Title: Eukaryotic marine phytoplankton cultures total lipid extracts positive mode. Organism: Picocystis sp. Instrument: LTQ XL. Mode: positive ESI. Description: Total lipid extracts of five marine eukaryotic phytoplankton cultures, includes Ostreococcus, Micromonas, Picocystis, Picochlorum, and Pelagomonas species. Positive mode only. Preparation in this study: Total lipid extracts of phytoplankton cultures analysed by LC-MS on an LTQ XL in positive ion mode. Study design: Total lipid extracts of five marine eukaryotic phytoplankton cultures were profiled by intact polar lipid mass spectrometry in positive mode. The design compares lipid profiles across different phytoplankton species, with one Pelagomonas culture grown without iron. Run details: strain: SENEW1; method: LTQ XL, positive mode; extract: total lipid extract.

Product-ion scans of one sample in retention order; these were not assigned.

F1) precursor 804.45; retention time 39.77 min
413.2073 297
504.3716 98
505.4117 85
520.1863 70
521.4020 82
538.2370 141
539.3477 114
588.4537 68
733.0607 336
734.2642 130
770.4116 739
771.3885 999
772.4023 518
786.3696 104

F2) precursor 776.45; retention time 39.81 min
478.3975 37
496.4291 74
520.2168 115
561.3314 103
708.8380 34
744.3837 999
745.5215 242
757.1750 67

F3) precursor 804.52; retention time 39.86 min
413.2250 355
504.3465 55
505.3776 84
520.2787 51
522.4357 47
538.3931 133
539.2715 76
588.4341 97
733.1669 362
734.2396 131
770.5114 176
771.4459 999
772.4542 438
773.4629 79

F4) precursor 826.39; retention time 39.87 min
551.4325 33
641.3926 216
642.4470 129
643.4385 36
765.3134 999
766.3406 457
767.3022 194
792.3474 82
793.3575 39
794.4582 38

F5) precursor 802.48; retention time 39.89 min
504.4138 79
520.2858 131
522.2906 33
537.7745 44
538.4213 185
539.3123 37
587.3708 50
588.4127 33
618.7352 32
661.5867 46
766.6444 62
770.2759 999
771.4547 347
793.9521 32

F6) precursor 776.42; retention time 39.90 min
478.3099 87
479.4046 49
496.3543 117
520.2445 187
561.3091 114
562.1855 31
639.1912 46
718.1870 31
744.3773 999
745.3715 343
758.5263 34

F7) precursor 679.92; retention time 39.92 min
184.0137 272
542.5767 80
572.8801 59
605.1170 119
608.2741 58
610.7051 83
622.8592 74
623.5301 84
644.6143 50
660.3174 85
661.3383 475
662.5163 338
663.4240 999
670.1909 59

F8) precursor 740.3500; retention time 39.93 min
615.4314 262
616.3881 999
617.4072 236

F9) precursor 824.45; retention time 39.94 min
551.5484 36
641.4658 306
642.5008 89
765.3273 999
766.4326 215
792.3998 82
793.4833 40

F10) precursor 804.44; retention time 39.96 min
413.3089 330
414.2205 69
520.3232 70
521.2357 73
523.3932 48
538.2253 99
539.3720 117
588.2828 81
733.0729 360
770.4255 147
771.3981 999
772.3782 412
773.5134 98
781.3436 51

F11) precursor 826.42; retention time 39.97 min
551.3934 38
641.3973 249
642.3925 144
643.5261 43
765.2983 999
766.3487 566
767.3412 206
792.3999 90
793.3743 72
794.3785 48

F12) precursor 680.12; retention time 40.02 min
183.9810 118
623.1453 66
624.4048 36
661.3246 169
663.2388 999

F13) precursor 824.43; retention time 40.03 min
551.4516 48
641.4526 288
765.2349 999
766.4045 125
792.3801 136
793.4848 32

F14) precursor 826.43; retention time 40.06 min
551.4977 47
641.4070 213
642.4166 120
643.4765 42
765.3432 999
766.3425 521
767.2932 161
792.3810 142
793.4349 92
794.4465 66

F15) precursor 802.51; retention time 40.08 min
504.3923 115
520.3032 116
538.1953 89
587.3360 71
742.4533 75
769.8149 133
770.4360 999
771.4191 260
773.2780 31
784.0212 31

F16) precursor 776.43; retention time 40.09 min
478.3112 45
496.2596 75
520.2753 138
561.2971 36
744.3576 999
745.3883 195

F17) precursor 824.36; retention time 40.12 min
551.4318 41
640.5561 35
641.4124 300
642.5255 32
763.2960 94
764.4028 123
765.3286 999
766.4172 123
792.4130 245
793.4124 47

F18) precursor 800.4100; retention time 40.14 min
616.4114 63
739.3356 199
740.3202 999
741.3489 223
768.4665 81

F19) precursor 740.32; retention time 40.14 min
615.3894 750
616.3442 999
617.4632 195

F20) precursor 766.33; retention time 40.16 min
641.3773 999
642.4088 530
643.4913 135

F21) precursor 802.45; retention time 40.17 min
504.4605 122
520.3195 81
522.4504 64
538.2816 112
587.3886 57
741.3252 66
742.3895 178
743.3318 66
768.6891 42
769.7833 168
770.4702 999
771.4963 225

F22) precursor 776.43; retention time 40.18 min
478.3663 49
496.3639 78
520.3076 152
538.3135 34
561.2881 74
744.4084 999
745.4430 159

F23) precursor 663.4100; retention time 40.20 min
495.1486 41
551.1646 402
606.7435 114
607.3849 999

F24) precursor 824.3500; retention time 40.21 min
544.3158 33
551.4227 62
639.4023 60
640.4998 51
641.4101 245
642.5284 33
763.3167 257
764.4378 222
765.3486 999
766.4283 86
792.3712 352
793.4698 89
805.3244 48

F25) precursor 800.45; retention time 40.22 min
616.3682 81
739.2579 86
740.3417 999
741.3490 254
768.3002 116

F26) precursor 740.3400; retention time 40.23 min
615.4065 143
616.4399 999
617.4896 205

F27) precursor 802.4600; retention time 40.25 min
503.5721 66
504.4040 133
520.1680 90
521.3192 111
522.3571 124
538.2710 96
684.5853 33
733.4182 38
741.5149 60
742.3698 165
743.6378 42
769.6028 336
770.4841 999
771.5565 313

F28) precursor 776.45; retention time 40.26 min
478.4946 47
496.2848 165
520.2963 158
521.3684 38
538.2751 62
561.4008 89
744.3927 999
745.4152 361

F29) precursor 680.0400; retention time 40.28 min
184.0636 240
542.8412 43
544.7320 38
564.9686 37
567.1814 63
611.8334 38
619.0989 38
623.4636 111
624.4058 42
650.3394 39
660.6984 42
661.3871 231
662.7305 337
663.4282 999

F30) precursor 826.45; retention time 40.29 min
520.3810 69
551.4479 117
552.4500 66
641.4670 85
642.4349 177
643.4708 77
765.4818 579
766.3653 999
767.3354 361
768.3981 49
792.4557 230
793.4254 574
794.4164 299
795.4731 62

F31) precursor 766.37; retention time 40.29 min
641.4152 999
642.3985 585
643.5107 145

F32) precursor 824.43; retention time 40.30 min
520.2872 44
544.2869 34
551.6053 49
640.7263 40
641.4715 226
642.5155 35
763.2790 98
764.3171 200
765.3282 999
766.3942 169
792.4141 375
793.3928 125

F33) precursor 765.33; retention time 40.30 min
640.4070 195
641.3940 999
642.3756 131

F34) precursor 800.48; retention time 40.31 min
616.4727 71
739.4943 124
740.3762 999
741.3309 253
742.5174 37
768.3864 98

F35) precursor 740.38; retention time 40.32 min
615.3786 177
616.3970 999
617.4576 202

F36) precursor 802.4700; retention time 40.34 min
504.3517 70
520.2648 165
522.4211 80
538.3397 110
587.4659 41
742.4096 249
743.4217 105
765.5004 41
768.5584 30
769.3842 244
770.3829 999
771.5219 328
783.6022 62
784.5110 36

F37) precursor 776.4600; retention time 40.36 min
478.4153 83
496.2601 91
520.1697 122
521.3214 34
561.3372 32
744.4089 999
745.3189 235

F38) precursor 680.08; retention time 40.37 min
184.0206 186
542.7132 32
543.9271 39
567.1823 58
622.1736 49
623.3979 100
661.4001 182
662.6419 338
663.4462 999

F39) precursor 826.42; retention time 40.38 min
520.3057 162
538.1886 75
544.3164 79
551.5887 70
609.4173 65
641.3484 208
642.4160 183
643.4113 58
765.3143 999
766.3276 822
767.4295 215
792.4144 654
793.4205 590
794.4687 276

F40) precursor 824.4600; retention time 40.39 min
520.2805 144
526.3026 74
538.3384 59
551.4457 102
639.4444 84
640.3468 120
641.4329 289
642.5545 61
763.3331 398
764.2479 402
765.2811 999
766.3101 197
792.4528 850
793.4665 245

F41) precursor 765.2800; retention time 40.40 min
640.4229 356
641.4048 999
642.4589 157

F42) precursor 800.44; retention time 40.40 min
616.3837 63
740.3069 999
741.3260 234
768.3778 113

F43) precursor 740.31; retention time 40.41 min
615.4070 497
616.3701 999
617.4620 220

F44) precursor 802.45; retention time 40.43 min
520.2889 180
522.3379 67
538.3021 59
539.2526 84
587.3994 67
618.7806 49
662.1414 59
741.4937 139
742.3839 285
743.3803 94
756.7125 67
769.3434 330
770.4034 999
771.4658 208

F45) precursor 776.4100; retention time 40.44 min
478.3810 52
496.4622 70
520.2477 116
538.3749 30
561.3882 56
744.3762 999
745.4992 224

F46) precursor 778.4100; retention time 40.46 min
479.2242 62
496.3511 73
497.4027 53
520.3505 108
521.2947 116
539.3174 34
744.6977 104
745.4148 999
746.3712 256

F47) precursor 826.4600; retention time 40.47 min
520.2144 125
521.3409 66
526.3893 69
527.2247 68
551.4517 121
641.4448 110
642.4426 155
765.3040 529
766.3610 999
767.2930 243
792.4077 640
793.4312 953
794.4131 470
795.4034 97

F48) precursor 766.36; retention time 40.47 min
641.4100 764
642.4240 999
643.4039 161

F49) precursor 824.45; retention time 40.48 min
520.3209 119
526.2889 117
538.2612 56
544.3907 81
551.4502 62
640.3858 240
641.4509 300
763.2623 165
764.3214 639
765.3714 999
766.3058 174
791.7651 81
792.3898 929
793.5358 355

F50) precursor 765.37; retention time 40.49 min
639.4122 33
640.4078 863
641.3950 999
642.5419 254

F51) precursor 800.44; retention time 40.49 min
616.4295 87
739.6339 208
740.4011 999
741.3483 241
768.4556 87

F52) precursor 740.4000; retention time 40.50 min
615.3684 904
616.3965 999
617.4150 201

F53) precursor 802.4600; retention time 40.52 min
504.3579 61
520.2333 116
538.3195 215
539.3260 68
587.2635 91
617.5510 68
740.5770 117
741.3906 634
742.4654 465
743.4155 69
768.3301 361
769.3875 684
770.4542 999
771.6148 189

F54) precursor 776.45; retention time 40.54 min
478.4083 51
496.3181 94
520.2744 168
538.2769 34
561.3356 76
744.3984 999
745.4825 291

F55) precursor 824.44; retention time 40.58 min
520.2019 125
526.3331 87
544.3678 68
609.4279 72
639.4786 70
640.4401 155
641.5041 152
763.3248 255
764.3260 755
765.3354 706
766.3050 132
792.3936 999
793.3731 352
806.2730 42

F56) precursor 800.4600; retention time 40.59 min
616.3771 51
739.4994 174
740.3566 999
741.4449 196
768.4388 113
769.3742 34

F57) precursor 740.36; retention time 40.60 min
615.4306 193
616.3793 999
617.3764 214

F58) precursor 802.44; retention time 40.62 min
504.3864 71
520.2261 102
521.2377 86
538.6354 80
539.3484 68
587.5490 53
618.4448 79
741.3264 212
742.3585 636
743.3830 163
769.4310 999
770.4544 826
771.5852 141
783.8870 63

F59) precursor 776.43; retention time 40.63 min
478.3694 68
496.2875 105
520.1506 134
561.3378 59
744.3967 999
745.3911 200

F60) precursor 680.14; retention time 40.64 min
184.1205 238
542.6210 51
607.4173 35
612.5856 37
621.3515 32
622.9039 37
623.5407 48
661.3936 99
662.5030 159
663.3523 999

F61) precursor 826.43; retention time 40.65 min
520.2062 170
521.2255 46
526.2545 67
538.3181 55
544.3293 126
641.3006 130
642.4395 68
764.3940 54
765.3191 578
766.3428 274
767.4436 116
792.4086 999
793.3489 466
794.3866 192

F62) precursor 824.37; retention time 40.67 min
520.2712 128
526.4397 125
544.3408 74
551.5659 85
639.3922 169
640.4050 209
641.4810 176
763.2828 983
764.2817 651
765.3612 682
766.4487 74
792.3091 999
793.3904 271
805.3170 60

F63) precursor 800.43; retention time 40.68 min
616.3990 56
739.4498 259
740.3317 999
741.3219 254
767.6957 35
768.4344 125
769.3425 42

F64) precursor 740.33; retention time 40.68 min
615.3358 340
616.3831 999
617.4171 163

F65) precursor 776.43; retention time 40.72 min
478.4052 76
496.3011 92
520.2436 107
538.3397 36
561.3770 54
744.3962 999
745.3637 227

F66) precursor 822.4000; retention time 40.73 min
637.3853 63
638.4933 66
639.4022 360
640.4525 61
761.2479 263
762.4127 264
763.3303 999
764.3763 148
790.3847 80

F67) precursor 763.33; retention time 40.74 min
638.3279 206
639.3995 999
640.4654 215

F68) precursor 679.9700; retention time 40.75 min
184.0664 999
484.9978 47
542.5870 120
567.2314 76
610.7165 62
611.8817 63
623.0970 216
624.3062 44
632.6867 44
659.5197 45
660.6635 134
661.3770 292
662.3396 215
663.3560 785

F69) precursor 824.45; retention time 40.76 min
520.2543 88
526.3107 72
544.3313 87
551.4753 72
609.3953 58
639.4140 124
640.3881 203
641.3692 166
763.4356 630
764.3668 757
765.3314 543
790.3796 46
792.3223 999
793.3868 56

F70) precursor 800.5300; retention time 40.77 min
616.3184 102
739.4457 111
740.3817 999
741.3371 204
767.5039 48
768.3920 141
769.5104 51

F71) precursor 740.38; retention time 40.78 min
615.5240 232
616.3804 999
617.4879 246

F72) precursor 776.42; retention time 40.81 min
478.4153 50
496.2923 130
520.2142 120
538.2167 32
561.4391 65
744.3725 999
745.4770 283

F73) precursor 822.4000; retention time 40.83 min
549.4601 33
637.3987 121
638.4155 74
639.3661 307
761.3148 479
762.3393 237
763.3068 999
764.3445 93
790.3923 111

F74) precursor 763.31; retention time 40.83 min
637.5184 36
638.5874 394
639.4227 999
640.4388 102

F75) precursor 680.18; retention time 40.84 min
183.9838 288
623.3200 44
644.4008 32
661.3629 113
662.6462 175
663.2966 999
678.4357 43

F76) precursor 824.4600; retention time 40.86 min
520.3036 147
526.2631 150
544.3151 128
551.5902 142
640.4758 182
641.4947 147
642.5058 69
763.6341 204
764.3937 981
765.3343 719
766.4172 127
791.5087 231
792.4272 999
793.4906 440

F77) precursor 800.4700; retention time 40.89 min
616.4753 77
739.5527 229
740.3633 999
741.3414 213
767.3300 93
768.3820 182
769.4955 41

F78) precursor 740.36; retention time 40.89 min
615.6384 272
616.4112 999
617.4720 237

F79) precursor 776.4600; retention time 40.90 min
478.3254 67
496.3483 90
520.2126 208
521.3159 31
538.2379 35
561.3976 47
743.7913 83
744.4129 999
745.3938 239

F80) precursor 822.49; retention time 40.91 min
549.4899 35
638.4055 110
639.3881 307
640.4208 107
761.4520 88
762.3184 383
763.3549 999
764.4412 224
790.3350 181
791.4620 65

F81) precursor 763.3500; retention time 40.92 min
637.3146 38
638.4139 368
639.4041 999
640.3976 284

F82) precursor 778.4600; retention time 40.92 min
478.3389 33
479.3693 33
496.2802 85
497.2953 99
520.3876 67
521.2628 68
539.3119 32
595.2917 37
717.7645 32
718.4202 39
719.4687 83
744.8233 110
745.5112 999
746.4330 174

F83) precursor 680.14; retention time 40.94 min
184.0355 790
185.0615 63
542.6800 53
543.7419 34
544.7296 40
607.2715 35
610.6389 53
612.5971 83
623.1428 99
624.1693 36
660.3895 97
661.4511 201
662.6810 210
663.4170 999

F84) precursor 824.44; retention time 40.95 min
520.3124 147
538.3680 70
551.5339 66
639.3279 71
640.4457 147
641.4982 148
763.2890 274
764.3057 999
765.3231 520
766.3721 118
791.4049 165
792.3888 912
793.5012 282
805.2092 60

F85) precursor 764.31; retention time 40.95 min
639.4040 999
640.4245 656
641.4520 296

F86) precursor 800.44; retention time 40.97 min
538.2702 30
616.4772 57
739.2776 194
740.3392 999
741.4424 241
767.2036 137
768.4069 237

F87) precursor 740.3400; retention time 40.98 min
615.4030 472
616.3308 999
617.4010 199

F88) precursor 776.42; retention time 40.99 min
478.3021 84
496.4136 89
520.3593 136
538.1133 44
561.3156 60
744.3994 999
745.5006 381

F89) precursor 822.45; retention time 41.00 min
637.3040 38
638.3372 117
639.3946 334
640.4775 57
761.3823 198
762.2771 543
763.2895 999
764.2996 244
790.3437 240
791.4200 88

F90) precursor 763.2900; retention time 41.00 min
637.4261 37
638.3887 471
639.4249 999
640.4713 188

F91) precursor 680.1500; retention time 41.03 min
184.0733 999
542.8597 64
543.9244 57
544.7199 51
610.6994 56
612.7179 64
620.2827 50
622.6884 69
623.3812 84
624.2059 45
660.2654 57
661.3475 228
662.8040 318
663.4117 973
